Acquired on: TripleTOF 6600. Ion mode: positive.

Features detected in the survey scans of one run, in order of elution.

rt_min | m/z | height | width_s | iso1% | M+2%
2.47 | 402.191 | 3.8e3 | 5 | 28 | -
2.47 | 365.227 | 2.6e3 | 4 | 23 | -
2.47 | 250.651 | 2.1e3 | 4 | 31 | -
2.47 | 292.627 | 2.1e3 | 4 | - | -
2.47 | 383.237 | 1.8e3 | 4 | 24 | -
2.47 | 266.159 | 1.2e3 | 4 | - | -
2.47 | 300.123 | 1.2e3 | 17 | - | -
2.47 | 300.614 | 1.1e3 | 4 | 32 | -
2.47 | 568.280 | 1.1e3 | 4 | 36 | -
2.48 | 225.442 | 9.7e3 | 3 | 36 | -
2.48 | 231.118 | 5.6e3 | 3 | 34 | -
2.48 | 253.134 | 2.4e3 | 4 | 23 | -
2.48 | 195.620 | 2.0e3 | 3 | 20 | -
2.48 | 691.335 | 1.5e3 | 3 | 33 | -
2.48 | 285.085 | 1.1e3 | 3 | 13 | -
2.48 | 280.638 | 1.1e3 | 4 | - | -
2.51 | 389.158 | 1.0e4 | 4 | 16 | 7
2.52 | 489.263 | 1.9e3 | 4 | 24 | -
2.55 | 288.160 | 1.3e3 | 4 | - | -
2.62 | 120.079 | 2.8e3 | 4 | - | -
2.62 | 166.084 | 2.3e3 | 4 | - | -
2.63 | 533.264 | 4.7e3 | 3 | 24 | 5
2.63 | 691.331 | 3.4e3 | 3 | 34 | 8
2.63 | 243.765 | 3.4e3 | 3 | 29 | -
2.63 | 337.165 | 2.8e3 | 3 | 27 | -
2.63 | 357.160 | 2.8e3 | 3 | 33 | -
2.63 | 365.144 | 2.5e3 | 3 | 32 | -
2.63 | 373.129 | 1.6e3 | 3 | 23 | -
2.69 | 459.808 | 2.8e3 | 4 | 37 | 21
2.69 | 477.819 | 2.7e3 | 4 | 42 | 19
2.69 | 618.942 | 2.5e3 | 3 | 46 | 21
2.69 | 441.798 | 2.0e3 | 4 | 39 | 21
2.70 | 298.106 | 6.2e3 | 3 | - | -
2.73 | 327.866 | 7.1e3 | 4 | 54 | -
2.73 | 322.190 | 5.0e3 | 4 | 52 | -
2.73 | 287.669 | 4.8e3 | 4 | - | -
2.73 | 394.868 | 3.9e3 | 4 | 63 | -
2.73 | 400.192 | 2.6e3 | 4 | 54 | -
2.73 | 296.404 | 2.5e3 | 4 | 23 | -
2.73 | 282.660 | 2.5e3 | 4 | 28 | -
2.73 | 299.189 | 2.3e3 | 4 | 37 | -
2.73 | 583.814 | 2.3e3 | 3 | 61 | -
2.73 | 591.798 | 2.2e3 | 4 | 63 | -
2.73 | 282.911 | 1.6e3 | 4 | - | -
2.73 | 296.655 | 1.6e3 | 3 | - | -
2.73 | 300.397 | 1.3e3 | 3 | 50 | -
2.73 | 412.183 | 1.3e3 | 4 | 94 | -
2.73 | 599.782 | 1.2e3 | 4 | 45 | -
2.73 | 390.208 | 1.1e3 | 3 | - | -
2.73 | 389.544 | 1.1e3 | 3 | 66 | -
2.74 | 301.169 | 1.1e3 | 4 | - | -
2.76 | 444.279 | 2.3e3 | 4 | 23 | -
2.76 | 288.162 | 1.6e3 | 4 | - | -
2.76 | 618.342 | 1.4e3 | 3 | - | -
2.78 | 292.163 | 8.2e3 | 3 | 30 | -
2.78 | 385.180 | 2.5e3 | 3 | - | -
2.78 | 484.248 | 1.1e3 | 4 | - | -
2.81 | 186.111 | 5.8e3 | 4 | 11 | -
2.81 | 284.129 | 3.8e3 | 4 | 20 | -
2.83 | 523.259 | 7.5e3 | 3 | 26 | 5
2.83 | 510.289 | 6.6e3 | 3 | 28 | 5
2.83 | 207.111 | 3.7e3 | 3 | 15 | -
2.83 | 234.143 | 2.6e3 | 3 | 13 | -
2.83 | 281.106 | 2.2e3 | 3 | 24 | -
2.83 | 235.106 | 1.9e3 | 3 | - | -
2.83 | 342.153 | 1.5e3 | 4 | 24 | -
2.83 | 274.621 | 1.4e3 | 3 | 27 | -
2.83 | 253.622 | 1.3e3 | 3 | - | -
2.83 | 253.129 | 1.2e3 | 2 | - | -
2.84 | 332.150 | 3.3e3 | 6 | 22 | -
2.87 | 482.780 | 5.3e3 | 3 | 53 | -
2.87 | 392.174 | 2.8e3 | 3 | 36 | -
2.87 | 301.172 | 2.3e3 | 3 | 19 | -
2.87 | 401.227 | 1.8e3 | 3 | 68 | -
2.87 | 301.423 | 1.5e3 | 3 | - | -
2.89 | 243.397 | 7.4e3 | 3 | 15 | -
2.89 | 291.171 | 6.8e3 | 4 | 45 | -
2.89 | 243.648 | 3.7e3 | 4 | - | -
2.89 | 485.785 | 3.6e3 | 4 | 50 | -
2.94 | 426.233 | 8.3e3 | 3 | 49 | -
2.94 | 268.153 | 7.9e3 | 7 | 16 | 3
2.94 | 369.691 | 5.2e3 | 3 | 38 | -
2.96 | 718.348 | 1.2e3 | 3 | - | -
2.98 | 354.435 | 8.1e3 | 3 | - | -
2.98 | 362.169 | 7.3e3 | 4 | 37 | -
2.98 | 309.657 | 5.5e3 | 4 | 33 | -
2.98 | 706.356 | 4.9e3 | 3 | 69 | -
2.98 | 433.546 | 4.7e3 | 3 | 63 | -
2.98 | 363.169 | 4.3e3 | 3 | 29 | -
2.98 | 367.162 | 2.8e3 | 3 | 42 | -
2.98 | 363.420 | 2.6e3 | 3 | - | -
2.98 | 489.212 | 2.2e3 | 3 | 63 | -
2.98 | 483.889 | 2.0e3 | 3 | 77 | -
2.98 | 367.413 | 1.9e3 | 3 | - | -
2.98 | 478.566 | 1.4e3 | 3 | 72 | -
2.98 | 488.877 | 1.2e3 | 3 | - | -
2.98 | 345.172 | 1.1e3 | 4 | - | -
2.98 | 366.911 | 1.0e3 | 3 | - | -
2.99 | 131.928 | 5.1e3 | 7 | 6 | 38
2.99 | 459.809 | 1.7e3 | 6 | 46 | -
